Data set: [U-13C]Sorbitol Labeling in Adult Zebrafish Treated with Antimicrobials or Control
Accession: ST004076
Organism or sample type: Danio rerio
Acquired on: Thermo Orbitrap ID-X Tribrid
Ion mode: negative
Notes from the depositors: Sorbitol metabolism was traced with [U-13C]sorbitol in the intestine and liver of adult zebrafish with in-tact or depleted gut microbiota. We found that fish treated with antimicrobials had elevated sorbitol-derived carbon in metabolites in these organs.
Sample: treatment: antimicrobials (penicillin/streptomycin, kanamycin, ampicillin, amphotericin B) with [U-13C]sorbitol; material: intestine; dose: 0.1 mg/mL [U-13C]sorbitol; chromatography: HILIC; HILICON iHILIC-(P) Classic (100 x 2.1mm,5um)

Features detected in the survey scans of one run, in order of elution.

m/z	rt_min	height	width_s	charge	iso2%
307.256	1.37	4.6e3	3	-	-
236.105	1.38	9.4e4	5	1	-
221.154	1.38	8.0e4	5	1	-
400.180	1.38	6.5e4	5	1	-
818.591	1.38	4.5e4	6	1	-
374.200	1.38	4.5e4	5	1	-
432.206	1.38	3.3e4	6	1	-
788.523	1.38	2.9e4	5	1	-
786.529	1.38	2.5e4	4	1	-
329.152	1.38	1.9e4	8	-	-
907.534	1.38	1.6e4	5	-	-
911.563	1.38	1.6e4	5	-	-
446.258	1.38	1.5e4	4	-	-
197.118	1.38	1.4e4	6	-	-
73.295	1.38	9.9e3	5	-	-
385.188	1.38	9.7e3	3	-	-
739.511	1.38	9.6e3	5	1	-
776.523	1.38	8.3e3	3	-	-
73.294	1.38	7.6e3	7	-	-
811.533	1.38	7.1e3	3	-	-
722.512	1.38	7.0e3	4	-	-
720.497	1.38	6.9e3	8	-	-
354.114	1.38	6.2e3	5	-	-
869.518	1.38	4.9e3	4	-	-
185.154	1.38	9.9e4	5	1	-
883.533	1.38	8.7e4	4	1	-
442.227	1.38	7.1e4	8	-	-
835.532	1.38	5.7e4	5	-	-
909.549	1.38	5.2e4	5	-	-
806.498	1.38	4.6e4	4	-	-
881.518	1.38	4.2e4	4	1	-
514.292	1.38	3.9e4	11	-	-
466.227	1.38	3.0e4	9	-	-
398.201	1.38	2.8e4	7	1	-
220.147	1.38	2.6e4	5	1	-
736.493	1.38	2.6e4	5	-	-
426.195	1.38	2.3e4	6	-	-
297.170	1.38	2.2e4	4	-	-
276.127	1.38	2.2e4	7	-	-
859.534	1.38	2.1e4	5	1	-
855.503	1.38	1.9e4	4	1	-
621.400	1.38	1.9e4	4	-	-
529.320	1.38	1.8e4	4	1	-
714.508	1.38	1.5e4	4	1	-
394.169	1.38	1.4e4	6	-	-
278.143	1.38	1.3e4	5	-	-
286.202	1.38	1.2e4	3	-	-
233.154	1.38	1.1e4	10	-	-
410.200	1.38	1.0e4	6	-	-
469.245	1.38	8.8e3	8	-	-
525.290	1.38	7.0e3	5	-	-
207.139	1.38	6.9e3	4	-	-
269.212	1.38	6.7e3	9	-	-
382.146	1.38	5.9e3	3	-	-
850.560	1.38	5.4e3	5	-	-
342.174	1.38	4.8e3	3	-	-
895.535	1.38	3.9e3	2	-	-
396.185	1.39	3.1e4	8	-	-
302.143	1.39	2.9e4	4	1	-
527.305	1.39	2.8e4	5	1	-
372.185	1.39	2.7e4	8	1	-
422.201	1.39	2.6e4	8	-	-
420.242	1.39	1.4e4	9	-	-
845.610	1.39	1.2e4	7	-	-
833.518	1.39	1.1e4	6	-	-
291.135	1.39	1.1e4	5	-	-
169.087	1.39	1.0e4	7	-	-
858.522	1.39	1.0e4	4	-	-
197.154	1.39	8.9e3	6	-	-
321.157	1.39	7.2e3	4	-	-
351.156	1.39	6.7e3	5	-	-
430.190	1.39	5.4e3	3	-	-
790.561	1.39	4.7e3	5	-	-
297.244	1.39	3.9e3	5	-	-
301.627	1.40	3.7e4	4	2	-
861.549	1.40	3.7e4	4	1	-
498.253	1.40	1.8e4	6	-	-
360.185	1.40	1.7e4	6	-	-
528.263	1.40	1.3e4	3	-	-
758.498	1.40	9.8e3	3	-	-
483.273	1.40	9.2e3	4	-	-
313.238	1.40	8.7e3	6	-	-
229.144	1.40	8.0e3	6	-	-
128.035	1.40	6.6e3	6	-	-
324.128	1.40	6.5e3	5	-	-
392.154	1.40	5.5e3	3	-	-
94.980	1.40	3.8e3	4	-	-
348.185	1.41	8.0e4	6	1	-
300.127	1.41	6.7e4	6	1	16
422.258	1.41	2.3e4	6	-	-
293.184	1.41	1.8e4	7	-	-
350.200	1.41	1.7e4	4	-	-
364.216	1.41	9.6e3	4	-	-
445.230	1.41	9.0e3	4	-	-
467.230	1.41	7.5e3	6	-	-
788.545	1.41	4.9e3	6	-	-
121.039	1.41	8.0e3	9	-	-
328.228	1.41	6.8e3	4	-	-
174.956	1.41	6.7e3	9	-	-
230.996	1.41	6.6e3	6	-	-
